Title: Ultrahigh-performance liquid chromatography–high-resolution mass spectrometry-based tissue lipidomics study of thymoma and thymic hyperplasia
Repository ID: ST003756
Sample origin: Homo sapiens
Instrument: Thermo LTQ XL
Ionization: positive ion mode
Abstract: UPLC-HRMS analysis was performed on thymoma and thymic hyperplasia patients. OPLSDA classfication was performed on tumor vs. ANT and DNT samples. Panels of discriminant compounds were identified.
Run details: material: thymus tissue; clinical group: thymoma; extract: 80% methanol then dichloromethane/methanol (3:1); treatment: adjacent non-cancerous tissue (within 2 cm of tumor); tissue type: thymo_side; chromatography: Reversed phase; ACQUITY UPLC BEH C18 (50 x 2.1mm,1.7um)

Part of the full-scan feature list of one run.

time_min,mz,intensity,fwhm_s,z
8.15,731.610,3.4e6,13,1
8.15,734.629,7.2e4,13,-
8.17,734.550,1.6e5,14,1
8.21,726.546,1.3e6,13,1
8.21,121.122,2.3e5,28,-
8.23,792.554,4.3e5,8,1
8.23,761.550,7.6e4,13,-
8.24,760.528,8.6e4,14,1
8.26,768.551,9.3e4,13,1
8.27,760.588,3.3e7,17,1
8.27,761.617,1.1e5,13,1
8.30,760.623,2.1e5,14,1
8.32,810.641,9.1e4,16,1
8.32,760.641,7.8e4,12,1
8.36,810.603,1.6e7,14,1
8.36,836.617,7.1e5,13,1
8.38,757.624,9.4e4,16,1
8.41,634.541,6.7e5,12,1
8.45,810.572,7.7e4,8,1
8.50,538.519,3.8e5,15,1
8.50,121.122,2.5e5,38,-
8.54,102.127,3.8e5,14,-
8.57,406.329,8.3e4,19,-
8.59,430.408,9.1e4,15,1
8.62,102.127,3.9e5,10,-
8.65,537.535,8.6e4,10,1
8.69,813.619,2.8e5,17,1
8.72,808.581,1.1e5,16,-
8.75,786.603,2.5e7,18,1
8.75,840.573,9.4e4,17,1
8.77,787.630,8.6e4,15,1
8.78,786.638,1.2e5,14,1
8.81,738.544,1.4e5,12,1
8.81,786.557,9.3e4,9,1
8.87,718.540,1.1e6,14,1
8.89,102.127,3.3e5,5,-
8.92,786.633,7.8e4,17,-
8.95,768.557,6.1e6,14,1
8.96,794.569,2.1e5,13,1
9.06,102.127,4.1e5,13,-
9.10,102.127,4.4e5,7,-
9.10,733.623,2.3e5,13,1
9.23,718.577,1.1e6,17,1
9.23,102.127,4.4e5,7,-
9.24,121.122,2.2e5,5,-
9.26,776.562,6.8e5,13,1
9.29,836.616,1.7e5,15,1
9.31,714.544,8.8e4,14,-
9.32,684.204,4.7e5,11,1
9.32,121.122,2.2e5,9,-
9.35,744.590,1.5e6,16,1
9.35,790.561,1.5e6,21,1
9.35,752.561,9.4e5,14,1
9.35,748.586,2.9e5,13,1
9.37,794.606,2.8e5,13,1
9.37,838.631,7.5e4,20,1
9.40,812.618,4.2e6,16,1
9.40,744.558,2.6e6,15,1
9.43,121.122,2.3e5,17,-
9.51,774.602,3.1e5,17,1
9.54,102.127,4.6e5,6,-
9.63,720.592,1.4e6,19,1
9.70,121.122,2.3e5,11,-
9.73,102.127,5.0e5,15,-
9.75,746.608,1.7e6,24,1
9.83,121.122,2.0e5,8,-
9.86,796.623,4.3e5,16,1
9.87,102.127,5.1e5,12,-
9.89,770.607,7.0e5,18,1
9.91,102.127,4.9e5,4,-
9.94,794.570,1.5e5,13,1
10.05,770.572,7.9e5,13,1
10.10,752.562,5.0e6,16,1
10.11,702.545,1.4e6,16,1
10.13,778.576,3.9e5,14,1
10.15,121.122,2.2e5,10,-
10.16,838.634,5.1e5,14,1
10.18,102.127,4.2e5,5,-
10.26,102.127,4.8e5,7,-
10.34,121.122,2.1e5,9,-
10.34,615.496,1.2e5,13,1
10.34,631.470,1.0e5,14,1
10.35,610.542,1.5e6,15,1
10.35,102.127,5.1e5,5,-
10.35,638.572,2.5e5,12,1
10.37,772.623,3.9e5,18,1
10.40,102.127,5.2e5,7,-
10.48,102.127,4.8e5,5,-
10.50,657.485,8.8e4,15,-
10.52,102.127,5.2e5,13,-
10.52,664.588,2.4e5,13,1
10.52,641.511,8.7e4,15,-
10.53,636.558,1.6e6,15,1
10.53,121.122,2.1e5,11,-
10.58,754.574,8.6e4,13,1
10.66,728.562,3.4e6,17,1
10.68,566.551,1.9e5,10,1
10.71,762.603,4.4e6,18,1
10.77,759.641,2.3e6,18,1
10.82,121.122,2.3e5,6,-
10.85,796.585,3.3e5,13,1
10.87,102.127,4.4e5,4,-
10.91,788.619,8.3e6,20,1
10.91,121.122,2.4e5,17,-
10.95,811.671,1.1e6,18,1
11.02,785.656,8.2e5,19,1
11.04,102.127,5.1e5,16,-
11.20,102.127,5.1e5,9,-
11.22,814.634,4.3e5,31,1
11.22,121.122,2.1e5,6,-
11.22,778.575,1.1e5,15,1
11.23,480.514,1.1e5,13,1
11.23,132.102,9.0e4,16,-
11.25,102.127,5.8e5,9,-
11.27,121.122,2.0e5,7,-
11.37,754.576,2.0e5,14,-
11.41,121.122,2.2e5,6,-
11.50,102.127,5.9e5,12,-
11.60,132.102,8.4e4,15,-
11.61,102.127,5.5e5,9,-
11.63,121.122,2.1e5,5,-
11.73,746.572,1.6e6,17,1
11.73,102.127,5.6e5,5,-
11.73,121.122,2.1e5,10,-
11.81,118.086,1.0e5,17,-
11.90,102.127,6.3e5,12,-
11.98,102.127,6.2e5,7,-
12.08,121.122,2.0e5,12,-
12.10,102.127,6.2e5,8,-
12.17,102.127,6.5e5,12,-
12.22,121.122,1.9e5,7,-
12.25,780.593,4.2e5,15,1
12.25,177.034,1.1e5,267,-
12.27,758.223,1.3e5,13,1
12.27,118.086,1.1e5,61,-
12.34,773.654,1.2e5,18,1
12.34,772.622,8.9e4,19,1
12.35,102.127,6.2e5,5,-
12.42,102.127,6.2e5,7,-
12.46,167.013,8.8e4,30,1
12.47,121.122,2.0e5,8,-
12.52,102.127,6.2e5,3,-
12.58,102.127,6.5e5,5,-
12.59,121.122,2.0e5,9,-
12.63,102.127,6.3e5,4,-
12.71,748.623,2.3e5,24,1
12.75,102.127,6.6e5,9,-
12.83,121.122,1.8e5,14,-
12.94,612.557,1.9e5,14,1
12.95,102.127,6.5e5,16,-
12.95,186.044,1.0e5,432,-
12.99,132.102,8.7e4,16,-
13.11,121.122,2.1e5,7,-
13.12,638.573,2.3e5,14,1
13.14,167.013,8.8e4,32,-
13.16,102.127,5.9e5,4,-
13.19,102.127,6.5e5,7,-
13.19,780.591,1.0e5,24,1
13.23,102.127,6.0e5,4,-
13.26,730.577,7.3e5,19,1
13.35,102.127,6.6e5,14,-
13.36,578.587,1.3e5,13,1
13.38,121.122,2.0e5,14,-
13.48,102.127,6.4e5,4,-
13.52,102.127,6.7e5,7,-
13.52,167.013,8.1e4,65,1
13.54,102.127,6.4e5,6,-
13.62,102.127,6.6e5,5,-
13.64,638.572,9.6e4,22,-
13.67,102.127,6.3e5,4,-
13.71,102.127,6.4e5,7,-
13.82,813.687,4.2e6,35,1
13.82,102.127,5.6e5,10,-
13.82,422.303,7.4e4,145,-
13.84,121.122,2.8e5,9,-
13.90,790.632,1.1e5,13,1
13.94,647.459,1.1e5,10,1
13.95,787.672,8.1e6,14,1
13.98,646.614,1.3e5,10,1
13.98,816.647,1.2e5,22,1
14.06,620.598,2.6e5,8,1
14.13,406.329,3.1e5,152,-
14.14,102.127,6.0e5,17,-
14.14,121.122,3.7e5,19,-
14.22,508.545,2.7e5,8,1
14.26,121.122,4.0e5,8,-
14.27,680.584,6.9e5,8,1
14.27,708.614,1.9e5,6,1
14.30,706.599,1.9e5,7,1
14.32,784.667,1.1e5,8,1
14.34,121.122,4.2e5,4,-
14.35,102.127,6.6e5,14,-
14.38,121.122,4.6e5,11,-
14.43,790.687,1.1e5,8,1
14.43,832.239,7.2e4,7,1
14.46,102.127,6.7e5,10,-
14.51,801.687,1.9e6,10,1
14.53,102.127,7.0e5,8,-
14.54,878.699,7.3e4,9,1
14.59,102.127,6.7e5,5,-
14.62,640.587,7.6e4,7,1
14.66,758.606,7.2e4,10,1
14.67,632.634,1.8e5,6,1
14.69,102.127,6.9e5,7,-
14.69,121.122,5.2e5,5,-
14.69,311.014,8.5e4,129,-
14.70,606.619,8.0e5,8,1
14.74,121.122,5.7e5,5,-
14.74,177.034,1.4e5,136,-
14.77,102.127,6.9e5,8,-
14.77,680.480,1.1e5,38,-
14.78,930.776,1.6e5,17,1
14.80,841.715,1.4e5,12,1
14.83,121.122,6.3e5,12,-
14.83,928.760,1.3e5,15,1
14.85,815.703,9.5e6,9,1
14.85,622.613,1.7e5,6,1
14.85,837.680,9.7e4,8,1
14.88,682.599,6.1e5,7,1
14.88,102.091,9.0e4,86,-
14.89,648.630,5.3e5,14,1
14.89,708.615,4.0e5,8,1
14.91,118.086,1.3e5,88,-
14.92,102.127,6.7e5,6,-
14.99,121.122,6.1e5,8,-
15.00,102.127,6.5e5,4,-
15.00,812.698,9.7e4,6,-
15.00,910.749,7.7e4,12,1
15.04,121.122,6.2e5,10,-
15.07,121.122,6.2e5,6,-
15.15,102.127,7.8e5,15,-
15.16,932.791,8.7e4,19,1
15.20,930.775,8.7e4,13,-
15.21,132.102,1.3e5,127,-
15.24,121.122,6.5e5,9,-
15.26,102.127,7.8e5,11,-
15.28,634.650,1.9e5,7,1
15.33,710.630,2.5e5,7,1
15.34,121.122,6.4e5,4,-
15.34,736.645,1.7e5,7,1
15.34,912.766,1.6e5,13,1
15.34,132.102,1.3e5,5,-
15.34,914.781,1.1e5,18,-
15.34,886.749,9.0e4,14,1
15.36,102.127,8.5e5,9,-
15.41,121.122,6.5e5,6,-
15.41,843.731,8.0e4,11,1
15.45,121.122,7.1e5,15,-
15.47,103.111,1.3e5,4,-
15.49,118.086,1.5e5,69,-
15.50,102.127,8.2e5,4,-
15.54,890.781,1.0e5,35,1
15.55,916.796,1.1e5,23,-
15.57,103.111,1.5e5,7,-
15.57,138.055,1.0e5,184,-
15.57,888.765,9.4e4,23,1
15.60,102.127,8.7e5,10,-
15.60,132.102,1.4e5,22,-
15.68,121.122,7.1e5,10,-
15.71,121.122,7.1e5,3,-
15.71,738.661,1.1e5,8,1
15.73,103.111,1.5e5,12,-
15.75,102.127,8.6e5,10,-
15.75,764.678,3.6e5,7,1
15.76,790.693,2.3e5,9,1
15.80,816.709,4.3e5,8,1
15.81,844.739,8.2e4,7,1
15.83,121.122,7.4e5,11,-
15.88,842.724,1.3e5,13,1
15.91,868.740,1.7e5,14,1
15.94,922.786,1.1e5,10,1
15.94,880.718,9.7e4,17,1
15.96,894.758,6.8e5,10,1
15.98,102.127,8.6e5,4,1
16.01,102.127,8.6e5,4,1
16.02,103.111,1.6e5,17,-
16.04,102.127,8.5e5,7,-
16.09,766.694,3.3e5,8,1
16.11,920.771,2.1e5,7,1
16.12,792.710,9.1e5,8,1
16.12,121.122,8.7e5,16,-
16.12,102.127,7.3e5,6,-
16.14,818.726,1.5e6,9,1
16.15,102.127,7.4e5,8,-
16.15,103.111,1.7e5,4,-
16.17,844.742,2.5e6,9,1
16.22,896.773,8.4e6,8,1
16.22,870.758,3.6e6,12,1
16.22,901.725,1.9e5,10,1
16.22,917.699,1.5e5,12,1
16.23,924.803,1.1e6,12,1
16.25,121.122,9.7e5,8,-
16.26,102.127,7.4e5,7,-
16.26,946.784,8.4e4,8,1
16.28,121.122,9.2e5,6,-
16.32,102.127,8.2e5,6,-
16.32,103.111,1.8e5,13,-
16.32,445.367,1.4e5,11,1
16.34,858.755,1.2e5,8,1
16.35,429.374,6.6e5,20,1
16.35,948.801,1.3e5,7,1
16.35,806.723,8.1e4,18,1
16.37,102.127,7.9e5,5,-
16.39,121.122,9.2e5,6,-
16.39,922.788,8.1e5,7,1
16.42,102.127,7.7e5,4,-
16.43,121.122,9.6e5,5,-
16.43,794.725,7.6e5,6,1
16.43,768.707,9.8e4,13,1
16.46,846.758,5.8e6,10,1
16.46,820.742,2.7e6,9,1
16.49,100.090,2.9e5,4,-
16.51,872.774,2.2e7,8,1
16.51,898.788,2.0e7,8,1
16.51,926.817,1.1e6,14,1
16.51,903.739,1.6e5,14,1
16.51,919.713,1.6e5,14,1
16.51,894.702,8.6e4,14,-
16.51,899.756,7.5e4,8,1
16.52,877.725,1.8e5,15,1
16.57,121.122,1.2e6,10,-
16.57,893.699,1.3e5,15,-
16.57,102.091,1.3e5,129,-
16.63,860.772,2.8e5,7,1
16.63,834.756,1.7e5,11,1
16.63,950.816,1.5e5,8,1
16.64,886.786,1.8e5,8,1
16.66,924.802,6.8e5,13,1
16.67,808.739,1.5e5,14,1
16.67,174.160,1.3e5,141,-
16.69,102.127,8.2e5,15,-
16.70,100.202,8.0e4,3,-
16.75,822.757,2.0e6,10,1
16.75,100.091,9.6e5,4,-
16.76,900.804,1.9e7,9,1
16.76,848.773,7.5e6,9,1
16.76,100.202,6.9e5,4,-
16.76,100.314,2.7e5,4,-
16.76,796.739,1.5e5,13,1
16.76,921.729,9.7e4,15,1
16.78,874.789,2.6e7,9,1
16.78,100.091,1.1e6,4,-
16.79,121.122,1.3e6,6,-
16.79,100.202,6.1e5,7,-
16.79,905.755,1.3e5,15,1
16.79,900.834,1.0e5,9,-
16.79,900.762,8.8e4,13,1
16.81,928.832,7.2e5,16,1
16.81,927.820,3.3e5,13,-
16.81,879.740,1.9e5,15,1
16.81,874.829,1.4e5,6,1
16.81,875.819,1.3e5,10,1
16.81,895.714,1.2e5,14,1
16.81,900.844,1.0e5,6,1
16.81,900.751,7.4e4,9,1
16.84,102.127,7.4e5,6,-
16.85,100.091,5.7e5,4,-
16.88,121.122,1.2e6,11,-
16.88,100.091,5.2e5,6,-
16.91,102.127,8.3e5,7,-
16.91,862.788,2.1e5,8,1
16.93,103.111,2.4e5,16,-
16.93,836.771,2.1e5,10,1
16.93,888.802,1.7e5,8,1
16.93,810.755,1.0e5,12,1
16.97,102.127,8.1e5,8,-
16.97,100.314,2.1e5,8,-
17.02,100.426,2.9e5,5,-
17.04,876.805,1.1e7,9,1
17.04,902.819,8.3e6,9,1
17.05,850.789,3.8e6,8,1
17.05,930.848,5.1e5,11,1
17.05,100.315,4.9e5,8,-
17.05,100.538,1.2e5,9,-
17.07,121.122,1.3e6,7,-
17.07,824.771,1.9e5,10,1
17.07,881.756,1.3e5,14,1
17.08,907.771,8.5e4,14,1
17.11,121.122,1.2e6,4,-
17.11,118.086,1.4e5,54,-
17.14,102.127,8.1e5,5,-
17.17,121.122,1.3e6,9,-
17.17,118.086,1.5e5,5,-
17.17,864.802,7.6e4,10,1
17.20,102.127,8.7e5,3,-
17.24,102.127,8.9e5,3,-
17.25,103.111,2.3e5,8,-
17.28,102.127,8.8e5,4,-
17.30,121.122,1.2e6,12,-
17.31,905.838,8.6e5,9,1
17.31,932.863,1.4e5,6,1
17.31,100.539,8.1e4,8,-
17.33,878.819,1.1e6,9,1
17.33,174.160,1.2e5,14,-
17.35,102.127,9.0e5,4,-
17.35,429.374,1.3e5,26,-
17.35,138.055,1.2e5,42,-
17.38,102.127,9.3e5,4,-
17.41,103.111,2.4e5,11,-
17.44,118.086,1.4e5,15,-
